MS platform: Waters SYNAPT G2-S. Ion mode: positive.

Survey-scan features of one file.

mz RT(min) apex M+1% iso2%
217.155 0.62 1.6e3 - -
164.921 0.70 1.3e3 - -
169.061 0.77 3.1e3 - -
125.071 0.77 2.9e3 - -
203.053 0.77 2.9e3 - -
205.069 0.77 2.5e3 - -
314.086 0.77 2.4e3 - -
244.080 0.77 2.4e3 - -
187.071 0.77 1.9e3 - -
203.139 0.85 4.4e3 - -
130.066 0.85 3.5e3 - -
118.062 0.85 3.2e3 - -
247.140 0.85 3.0e3 - -
128.071 0.85 2.4e3 - -
187.108 0.85 2.4e3 - -
147.077 0.85 2.0e3 - -
241.032 0.85 8.6e2 - -
115.039 0.85 6.3e2 - -
141.041 0.91 4.8e3 - -
267.059 0.91 4.5e3 - -
297.108 0.91 4.2e3 - -
152.010 0.91 4.0e3 - -
553.164 0.91 3.9e3 - -
265.085 0.91 3.3e3 - -
211.071 0.91 2.6e3 - -
143.119 0.91 2.5e3 - -
112.022 0.91 2.3e3 - -
152.032 0.91 2.2e3 - -
229.064 0.91 2.2e3 - -
149.006 0.91 2.0e3 - -
383.031 0.91 1.9e3 - -
531.182 0.91 1.9e3 - -
346.125 0.91 1.8e3 - -
186.077 0.91 1.3e3 - -
121.040 0.91 1.2e3 - -
244.129 0.91 1.2e3 - -
146.118 0.91 1.1e3 - -
214.082 0.91 6.5e2 - -
112.051 0.99 3.2e3 - -
173.056 0.99 2.6e3 - -
186.022 0.99 2.5e3 - -
224.067 0.99 2.3e3 - -
227.049 0.99 1.9e3 - -
250.037 0.99 1.9e3 - -
385.122 0.99 1.5e3 - -
469.105 0.99 1.3e3 - -
138.066 0.99 1.3e3 - -
196.060 0.99 1.2e3 - -
168.029 0.99 1.0e3 - -
241.082 0.99 9.5e2 - -
261.988 0.99 9.2e2 - -
245.078 0.99 6.9e2 - -
184.075 0.99 6.6e2 - -
376.113 0.99 5.2e2 - -
139.003 1.05 4.8e3 - -
182.068 1.05 3.6e3 - -
230.186 1.05 2.8e3 - -
158.129 1.05 2.1e3 - -
180.052 1.05 2.1e3 - -
364.063 1.05 2.0e3 - -
158.093 1.05 1.6e3 - -
183.077 1.05 1.4e3 - -
168.114 1.05 1.3e3 - -
197.007 1.05 1.2e3 - -
344.091 1.05 9.1e2 - -
256.118 1.05 4.5e2 - -
247.108 1.10 4.4e3 - -
248.150 1.10 3.6e3 - -
175.108 1.10 3.1e3 - -
129.103 1.10 3.0e3 - -
389.132 1.10 2.9e3 25 -
185.104 1.10 2.8e3 - -
304.069 1.10 2.0e3 - -
238.094 1.10 2.0e3 - -
164.057 1.10 2.0e3 - -
170.081 1.10 1.6e3 - -
354.129 1.10 1.6e3 - -
230.081 1.10 1.5e3 - -
350.123 1.10 1.5e3 - -
172.097 1.10 1.4e3 - -
332.113 1.10 1.3e3 - -
152.057 1.10 1.3e3 - -
229.097 1.10 1.0e3 - -
353.083 1.10 8.5e2 - -
331.129 1.10 8.5e2 - -
124.992 1.10 8.0e2 - -
202.086 1.10 6.5e2 - -
170.062 1.10 6.3e2 - -
336.120 1.10 5.6e2 - -
194.043 1.18 5.1e3 - -
158.082 1.18 4.7e3 - -
303.070 1.18 4.1e3 - -
181.097 1.18 3.2e3 - -
306.002 1.18 3.2e3 - -
220.119 1.18 3.1e3 - -
213.123 1.18 2.6e3 - -
172.061 1.18 2.3e3 - -
349.140 1.18 2.1e3 - -
261.084 1.18 1.2e3 - -
148.061 1.18 1.1e3 - -
213.037 1.18 9.1e2 - -
295.085 1.18 8.7e2 - -
272.112 1.18 8.1e2 - -
137.988 1.18 5.7e2 - -
179.081 1.18 5.5e2 - -
256.093 1.24 5.2e3 - -
230.103 1.24 4.8e3 - -
184.097 1.24 2.8e3 - -
325.054 1.24 1.9e3 - -
136.932 1.24 1.9e3 - -
156.065 1.24 1.7e3 - -
211.108 1.24 1.4e3 - -
267.077 1.24 1.3e3 - -
221.065 1.24 1.1e3 - -
342.079 1.24 8.3e2 - -
151.040 1.24 7.3e2 - -
169.049 1.24 7.2e2 - -
113.964 1.24 7.0e2 - -
151.062 1.32 2.1e3 - -
251.136 1.32 8.5e2 - -
365.105 1.32 6.0e2 - -
406.098 1.32 4.9e2 - -
413.266 1.32 3.9e2 - -
190.018 1.38 3.3e3 - -
217.017 1.38 2.9e3 - -
379.085 1.38 2.1e3 - -
300.051 1.38 1.8e3 - -
185.092 1.38 1.8e3 - -
253.116 1.38 1.8e3 - -
104.071 1.38 1.6e3 - -
311.124 1.38 1.4e3 - -
143.002 1.38 1.2e3 - -
154.086 1.38 1.1e3 - -
229.031 1.38 8.9e2 - -
332.100 1.38 6.0e2 - -
231.134 1.38 4.5e2 - -
148.040 1.46 3.3e3 - -
374.021 1.46 1.9e3 - -
149.023 1.46 1.7e3 - -
198.088 1.46 1.5e3 - -
230.114 1.46 1.2e3 - -
307.939 1.46 1.2e3 - -
143.083 1.46 1.1e3 - -
141.001 1.46 1.0e3 - -
314.030 1.46 6.7e2 - -
184.060 1.52 5.0e3 - -
528.993 1.52 3.7e3 - -
233.114 1.52 3.7e3 - -
232.064 1.52 3.3e3 - -
341.048 1.52 2.9e3 - -
187.108 1.52 2.8e3 - -
522.977 1.52 2.4e3 - -
365.045 1.52 2.0e3 - -
279.094 1.52 1.9e3 - -
321.082 1.52 1.8e3 - -
199.059 1.52 1.6e3 - -
330.007 1.52 1.4e3 - -
544.967 1.52 1.3e3 - -
255.095 1.52 1.1e3 - -
256.005 1.52 1.1e3 - -
176.129 1.52 8.0e2 - -
157.077 1.57 5.2e3 - -
158.060 1.57 4.6e3 - -
421.037 1.57 3.6e3 - -
212.102 1.57 2.8e3 - -
125.024 1.57 1.8e3 - -
322.039 1.57 1.8e3 - -
243.074 1.57 1.5e3 - -
250.988 1.57 1.3e3 - -
206.998 1.57 1.3e3 - -
186.056 1.57 1.2e3 - -
285.946 1.57 1.1e3 - -
222.993 1.57 7.9e2 - -
140.071 1.65 4.5e3 - -
633.096 1.65 4.1e3 - -
124.051 1.65 4.0e3 - -
159.065 1.65 4.0e3 - -
265.085 1.65 2.6e3 - -
372.065 1.65 2.3e3 - -
627.079 1.65 2.2e3 - -
236.023 1.65 1.7e3 - -
222.079 1.65 1.6e3 - -
244.062 1.65 1.5e3 - -
187.058 1.65 1.1e3 - -
345.129 1.71 3.8e3 - -
109.052 1.71 3.8e3 - -
153.041 1.71 3.1e3 - -
209.092 1.71 3.0e3 - -
159.029 1.71 2.7e3 - -
133.076 1.71 2.6e3 - -
194.081 1.71 2.0e3 - -
251.995 1.71 7.1e2 - -
264.087 1.79 3.8e3 - -
126.056 1.79 3.2e3 - -
230.081 1.79 2.9e3 - -
180.102 1.79 2.8e3 - -
366.177 1.85 3.4e3 - -
272.123 1.85 2.2e3 - -
113.024 1.85 1.2e3 - -
194.118 1.93 5.0e3 - -
